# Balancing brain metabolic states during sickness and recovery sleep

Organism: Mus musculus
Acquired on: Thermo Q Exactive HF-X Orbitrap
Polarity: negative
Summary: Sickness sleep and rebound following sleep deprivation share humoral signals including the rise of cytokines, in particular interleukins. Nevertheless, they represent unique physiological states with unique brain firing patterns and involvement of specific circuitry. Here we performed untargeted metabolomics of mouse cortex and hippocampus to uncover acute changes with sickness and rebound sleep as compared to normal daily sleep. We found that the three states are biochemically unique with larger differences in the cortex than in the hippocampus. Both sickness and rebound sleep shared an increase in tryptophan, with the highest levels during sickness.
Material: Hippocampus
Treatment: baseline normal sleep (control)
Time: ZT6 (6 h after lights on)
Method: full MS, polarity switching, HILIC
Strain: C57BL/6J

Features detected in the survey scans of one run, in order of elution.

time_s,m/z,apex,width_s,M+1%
1286,121.0293,3.7e6,8,-
1286,107.0362,3.2e6,5,-
1286,109.0406,2.3e6,5,-
1286,132.0566,1.5e6,5,-
1286,121.0518,1.3e6,5,-
1286,83.0250,1.1e6,6,-
1286,148.0515,1.1e6,5,-
1286,163.0623,1.1e6,5,-
1286,134.0359,1.1e6,5,-
1286,122.0358,1.0e6,5,-
1286,136.0515,1.0e6,5,-
1286,91.0300,9.9e5,5,-
1286,131.0362,8.9e5,5,-
1286,133.0518,8.9e5,5,-
1286,145.0518,8.3e5,6,-
1286,124.0515,7.1e5,5,-
1286,92.0253,6.4e5,6,6
1286,110.0358,6.3e5,5,-
1286,175.0624,5.9e5,5,-
1286,120.0566,5.7e5,5,-
1286,82.0410,5.6e5,5,-
1286,147.0675,5.5e5,5,-
1286,150.0671,5.4e5,5,-
1286,108.0203,5.3e5,5,-
1286,149.0467,5.0e5,6,-
1286,159.0675,4.9e5,5,-
1286,118.0409,4.9e5,5,-
1286,157.0519,4.9e5,5,-
1286,95.0250,4.8e5,5,-
1286,107.0250,4.5e5,5,-
1286,125.0355,4.2e5,5,-
1286,177.0780,4.2e5,3,-
1286,105.0457,3.9e5,5,-
1286,162.0672,3.8e5,5,-
1286,130.0408,3.7e5,3,-
1286,189.0781,3.6e5,5,-
1286,135.0674,3.0e5,10,-
1286,111.0563,2.9e5,6,-
1286,97.0406,2.9e5,5,-
1286,138.0671,2.9e5,5,-
1289,101.0607,4.2e6,8,-
1289,121.0294,4.0e6,9,-
1289,174.0406,2.6e6,18,-
1289,93.0012,7.2e5,97,-
1290,93.0345,3.7e6,14,-
1290,255.2329,3.1e6,83,-
1293,87.0451,3.7e6,8,-
1294,143.1076,3.4e6,11,-
1294,166.9936,1.1e6,29,-
1300,73.0294,2.2e6,40,-
1300,85.0294,8.0e5,14,-
1301,93.0345,3.7e6,16,-
1301,76.9700,3.5e5,62,-
1304,106.0410,2.5e6,10,-
1304,107.0362,4.5e5,10,-
1306,93.0345,3.6e6,8,-
1309,101.0607,4.4e6,15,-
1309,106.0409,3.0e6,5,-
1311,166.9936,1.2e6,9,-
1312,138.0195,3.4e6,22,-
1314,89.0244,1.3e6,92,-
1317,174.0406,2.5e6,55,-
1318,84.0090,1.2e6,34,-
1318,166.9936,1.2e6,5,-
1318,126.0308,6.7e5,117,6
1322,112.9855,8.3e5,54,-
1325,121.0294,4.2e6,7,-
1325,138.0195,3.4e6,5,-
1325,96.9695,1.8e6,39,-
1325,85.0294,8.0e5,31,-
1326,101.0607,4.4e6,14,-
1327,105.0556,4.6e5,79,-
1328,93.0345,3.8e6,9,-
1328,129.0920,2.6e6,114,-
1328,166.9935,1.1e6,14,-
1329,84.0090,1.2e6,47,-
1329,83.0250,1.1e6,7,-
1329,109.0406,1.0e6,7,4
1329,91.0300,7.0e5,7,-
1329,151.0399,6.7e5,185,-
1329,132.0566,5.4e5,7,-
1329,107.0362,5.0e5,7,-
1329,120.0566,3.9e5,6,-
1331,96.9695,1.8e6,11,-
1331,145.0518,2.9e5,7,-
1333,112.0515,1.0e6,21,-
1334,93.0345,3.8e6,6,-
1335,219.1753,3.2e6,67,-
1335,115.0399,9.3e5,222,-
1335,152.0352,5.0e5,95,-
1336,121.0294,4.2e6,13,-
1336,87.0451,3.5e6,9,-
1336,143.1076,3.4e6,13,-
1337,106.0410,3.6e6,6,-
1337,132.0566,6.0e5,7,-
1337,148.0515,4.5e5,8,-
1337,163.0621,4.4e5,7,-
1337,122.0358,4.0e5,7,-
1337,124.0515,3.8e5,8,-
1337,136.0515,3.8e5,8,-
1337,134.0359,3.7e5,7,-
1337,131.0362,3.0e5,9,-
1341,107.0362,9.5e5,7,-
1341,133.0518,3.0e5,16,-
1343,219.1753,3.2e6,8,-
1347,121.0294,4.1e6,6,-
1347,85.0294,7.9e5,18,-
1349,93.0345,3.9e6,8,-
1350,121.0293,4.4e6,8,-
1352,73.0294,2.1e6,10,-
1353,143.1076,3.5e6,14,-
1353,128.0352,3.4e6,10,-
1355,101.0607,4.4e6,25,-
1355,93.0345,3.9e6,7,-
1355,87.0451,3.7e6,10,-
1355,138.0195,3.6e6,22,-
1356,121.0294,4.2e6,9,-
1356,96.9695,1.8e6,28,-
1359,106.0410,2.6e6,7,5
1359,83.0250,9.1e5,11,-
1360,87.0451,3.5e6,5,-
1360,107.0362,4.3e5,9,-
1360,91.0301,4.3e5,10,-
1361,93.0345,4.0e6,9,-
1363,121.0294,4.2e6,5,-
1363,129.0920,2.5e6,9,-
1363,73.0294,2.2e6,11,-
1363,166.9936,1.2e6,33,4
1364,87.0451,3.5e6,7,-
1364,138.0195,3.4e6,5,-
1364,128.0352,3.4e6,17,-
1364,174.0407,2.4e6,79,-
1364,112.0515,1.0e6,168,-
1365,101.0243,6.5e5,313,-
1367,121.0294,4.1e6,7,-
1368,96.9695,1.7e6,5,-
1369,106.0410,2.5e6,5,-
1372,138.0195,3.5e6,8,-
1372,166.9936,1.2e6,8,-
1373,121.0294,4.2e6,11,-
1373,96.9695,1.7e6,5,-
1376,121.0294,4.3e6,6,-
1376,93.0345,4.0e6,13,-
1376,87.0451,3.6e6,15,-
1378,138.0195,3.5e6,5,-
1378,143.1076,3.5e6,13,-
1380,101.0606,4.3e6,7,-
1380,106.0409,2.6e6,5,-
1381,166.9936,1.2e6,54,-
1381,112.9855,8.1e5,14,-
1382,121.0294,4.5e6,16,-
1382,87.0451,3.6e6,9,-
1382,138.0196,3.6e6,16,-
1382,143.1076,3.5e6,21,-
1382,129.0920,2.7e6,57,-
1382,73.0294,2.3e6,57,-
1382,85.0294,7.9e5,39,-
1382,78.9590,3.8e5,61,-
1384,106.0410,4.0e6,5,4
1384,91.0300,4.6e5,7,-
1384,132.0566,4.2e5,5,-
1386,128.0352,3.2e6,8,-
1394,93.0345,4.0e6,19,-
1394,128.0352,3.4e6,17,-
1394,96.9695,1.8e6,42,-
1398,121.0294,4.3e6,5,-
1399,87.0451,3.6e6,8,-
1400,93.0345,3.8e6,9,-
1400,107.0362,5.6e5,5,-
1400,136.0515,3.1e5,5,-
1402,101.0607,4.4e6,6,-
1402,138.0195,3.4e6,5,-
1403,93.0013,8.5e5,113,-
1405,112.9858,7.2e5,8,-
1406,121.0294,4.3e6,5,-
1406,93.0345,3.9e6,13,-
1406,138.0196,3.5e6,23,-
1408,89.0244,1.6e6,73,-
1412,107.0362,8.6e5,9,-
1413,121.0294,4.2e6,9,-
1413,87.0451,3.6e6,14,-
1413,143.1076,3.5e6,27,-
1415,106.0410,2.3e6,24,-
1418,93.0345,3.7e6,7,-
1420,101.0607,4.5e6,10,-
1420,87.0451,3.6e6,35,-
1421,128.0352,3.2e6,23,-
1422,101.0607,4.3e6,8,-
1422,151.0399,6.6e5,61,-
1424,121.0294,4.2e6,7,-
1428,96.9695,1.8e6,18,-
1428,84.0090,1.1e6,26,-
1428,158.1266,4.9e5,55,-
1428,91.0300,3.6e5,15,-
1429,143.1076,3.5e6,9,-
1429,255.2329,3.1e6,70,-
1429,126.0308,6.2e5,148,-
1434,106.0410,3.7e6,9,5
1434,132.0566,4.2e5,10,-
1435,93.0346,3.9e6,5,-
1435,82.0410,3.4e5,5,-
1437,121.0294,4.4e6,9,-
1437,129.0920,2.7e6,13,-
1438,112.9855,8.2e5,27,-
1439,101.0243,5.8e5,32,-
1439,123.0215,4.3e5,31,-
1440,115.0763,4.5e6,8,-
1443,85.0295,8.1e5,61,-
1444,96.9695,1.7e6,37,-
1445,106.0409,2.1e6,13,-
1448,115.0764,4.4e6,6,-
1448,83.0250,7.7e5,26,-
1451,93.0345,4.0e6,13,-
1452,151.0399,6.2e5,8,-
1456,121.0294,4.3e6,11,-
1456,101.0607,4.3e6,8,-
1456,87.0451,3.6e6,7,-
1456,106.0410,1.9e6,6,-
1456,84.0090,1.2e6,40,-
1460,107.0362,1.8e6,5,-
1460,121.0518,9.1e5,5,-
1460,132.0566,8.8e5,5,-
1460,163.0625,6.4e5,5,-
1460,148.0516,6.2e5,5,-
1460,131.0362,5.8e5,5,-
1460,136.0515,5.7e5,5,-
1460,133.0519,5.6e5,5,-
1460,122.0359,5.5e5,5,-
1460,134.0359,5.1e5,5,-
1460,145.0519,4.5e5,5,-
1460,124.0515,4.0e5,11,-
1460,91.0301,3.9e5,13,-
1460,175.0624,3.8e5,5,-
1460,147.0676,3.4e5,3,-
1460,108.0203,3.3e5,5,-
1460,150.0672,3.3e5,6,-
1460,110.0359,3.1e5,11,-
1460,159.0676,3.1e5,6,-
1460,120.0566,2.9e5,11,-
1463,87.0451,3.7e6,10,-
1463,138.0196,3.6e6,33,-
1463,255.2329,3.3e6,32,-
1463,128.0352,3.0e6,14,-
1463,112.9855,8.1e5,6,-
1465,93.0345,4.3e6,10,-
1468,123.0215,4.5e5,26,-
1470,121.0294,4.4e6,10,-
1470,101.0607,4.2e6,8,-
1470,116.9284,8.3e5,38,-
1471,109.0406,1.5e6,5,-
1471,83.0251,1.2e6,5,-
1471,107.0362,1.0e6,5,-
1471,91.0301,8.7e5,3,-
1471,132.0566,8.3e5,5,-
1471,145.0519,5.4e5,7,-
1471,82.0410,5.3e5,5,-
1471,120.0566,4.9e5,5,-
1471,136.0515,4.5e5,5,-
1471,123.0215,4.5e5,6,-
1471,105.0457,4.2e5,5,-
1471,130.0409,3.8e5,6,-
1471,148.0516,3.7e5,5,-
1471,134.0359,3.7e5,5,-
1471,133.0518,3.5e5,5,-
1471,107.0443,3.4e5,6,-
1474,255.2329,3.2e6,26,-
1474,166.9936,1.3e6,14,-
1474,169.0981,9.0e5,266,-
1475,87.0451,3.6e6,22,-
1475,171.1390,1.8e6,229,-
1479,121.0294,4.3e6,9,-
1479,101.0607,4.3e6,9,-
1479,93.0345,4.0e6,21,-
1481,129.0920,2.7e6,26,-
1482,138.0195,3.5e6,29,-
1482,128.0352,3.0e6,26,-
1484,107.0362,1.8e6,5,-
1484,121.0518,8.9e5,5,-
1484,132.0566,7.2e5,6,-
1484,122.0359,5.9e5,5,-
1484,163.0622,5.8e5,5,-
1484,131.0362,5.4e5,5,-
1484,148.0516,5.4e5,5,-
1484,133.0518,4.9e5,6,-
1484,134.0359,4.8e5,5,-
1484,145.0519,4.1e5,5,-
1484,175.0625,3.8e5,6,-
1484,108.0203,3.5e5,5,-
1484,150.0671,3.4e5,6,-
1485,101.0607,4.6e6,11,-
1486,166.9936,1.3e6,49,-
1487,121.0294,4.3e6,13,-
1487,174.0406,2.2e6,26,-
1489,96.9695,1.8e6,40,-
1489,123.0215,4.6e5,16,-
1489,78.9590,4.1e5,112,-
1492,85.0294,8.1e5,70,6
1493,93.0345,3.9e6,6,-
1493,73.0294,2.3e6,58,-
1495,83.0250,1.5e6,8,-
1495,109.0406,1.5e6,10,5
1495,91.0300,9.0e5,7,-
1495,82.0410,6.8e5,7,-
1495,136.0514,5.7e5,7,-
1495,145.0518,5.4e5,5,-
1495,163.0623,5.2e5,8,-
1495,148.0515,5.1e5,7,-
1495,120.0566,4.3e5,10,-
1495,111.0562,4.2e5,8,-
1495,81.0457,3.8e5,7,-
1495,107.0443,3.6e5,8,-
1495,150.0671,3.3e5,7,-
1495,97.0406,3.1e5,8,-
1499,158.1266,4.5e5,19,-
1502,121.0294,4.4e6,6,-
1502,73.0294,2.3e6,6,-
1503,87.0451,3.7e6,18,-
1503,143.1076,3.5e6,14,-
1503,93.0013,9.1e5,134,6
1503,151.0399,6.7e5,45,-
1508,121.0518,3.9e5,7,-
1510,129.0920,2.6e6,8,-
1510,73.0294,2.2e6,8,-
1511,123.0215,4.7e5,35,-
1513,101.0607,4.5e6,11,-
1514,93.0345,3.8e6,9,-
1517,138.0195,3.4e6,9,-
1517,129.0920,2.5e6,9,-
1517,151.0399,6.1e5,6,-
1518,83.0250,1.3e6,5,-
1518,107.0362,9.1e5,5,-
1518,91.0300,8.0e5,5,-
1518,132.0566,7.8e5,5,-
1518,120.0566,5.2e5,5,-
1518,163.0622,4.9e5,5,-
1518,145.0519,4.9e5,5,-
1518,133.0518,3.5e5,5,-
1518,107.0443,3.4e5,5,-
1518,105.0457,3.4e5,5,-
1518,130.0409,3.2e5,5,-
1518,150.0671,3.0e5,5,-
1522,151.0399,6.2e5,5,-
1523,112.9858,7.6e5,8,-
1525,76.9700,3.6e5,38,-
1526,157.1233,4.6e6,6,-
1526,121.0294,4.4e6,19,-
1526,93.0345,3.9e6,3,-
1526,87.0451,3.7e6,17,-
1526,138.0196,3.5e6,8,-
1526,73.0295,2.3e6,9,-
1526,174.0406,2.1e6,5,-
1526,106.0410,2.0e6,5,-
1526,96.9695,1.8e6,16,-
1526,85.0294,7.9e5,8,-
1526,116.9284,7.7e5,46,-
1527,255.2329,3.2e6,31,-
1527,129.0920,2.6e6,8,-
1529,115.0400,9.7e5,162,-
1530,101.0606,4.3e6,8,-
1531,87.0451,3.8e6,5,-
1531,128.0352,2.8e6,14,-
1531,174.0407,2.0e6,14,-
1531,85.0295,7.9e5,11,-
1531,151.0399,6.2e5,11,-
1534,112.9859,7.3e5,11,-
1535,121.0294,4.4e6,10,-
1535,143.1076,3.4e6,19,-
1535,255.2329,3.1e6,26,-
1535,129.0920,2.6e6,11,-
1535,96.9696,1.7e6,14,-
1537,101.0607,4.6e6,13,-
1537,93.0345,3.9e6,14,-
1537,87.0451,3.6e6,11,-
1537,138.0196,3.4e6,14,-
1538,106.0410,3.7e6,7,5
1538,112.0515,7.4e5,40,-
1538,91.0301,5.2e5,8,-
1539,107.0362,2.0e6,5,-
1539,109.0406,1.2e6,7,-
1539,121.0519,1.0e6,5,-
1539,132.0566,9.1e5,5,-
1539,163.0625,8.2e5,5,-
1539,148.0516,7.1e5,5,-
1539,131.0362,7.0e5,6,-
1539,136.0515,6.5e5,5,-
1539,122.0359,6.3e5,5,-
1539,134.0359,5.9e5,5,-
1539,133.0519,5.6e5,5,-
1539,145.0519,4.8e5,6,-
1539,124.0515,4.6e5,5,-
1539,82.0410,4.4e5,6,-
1539,108.0203,4.2e5,5,-
1539,150.0672,4.0e5,5,-
1539,110.0359,3.7e5,7,-
1539,159.0677,3.6e5,6,-
1539,147.0676,3.5e5,6,-
1539,175.0624,3.5e5,7,-
1539,149.0468,3.4e5,5,-
1539,120.0566,3.3e5,8,-
1539,118.0410,3.2e5,5,-
1539,177.0781,2.9e5,5,-
1541,121.0294,4.1e6,6,-
1543,123.0215,4.8e5,23,-
1546,101.0607,4.5e6,5,-
1546,143.1076,3.3e6,7,-
1547,85.0294,8.3e5,9,-
1550,107.0362,6.6e5,7,-
1550,121.0518,3.3e5,5,-
1551,138.0196,3.5e6,8,-
1551,73.0295,2.2e6,6,-
1553,87.0451,3.5e6,14,-
1553,143.1076,3.2e6,8,-
1553,96.9695,1.6e6,8,-
1554,101.0607,4.4e6,7,-
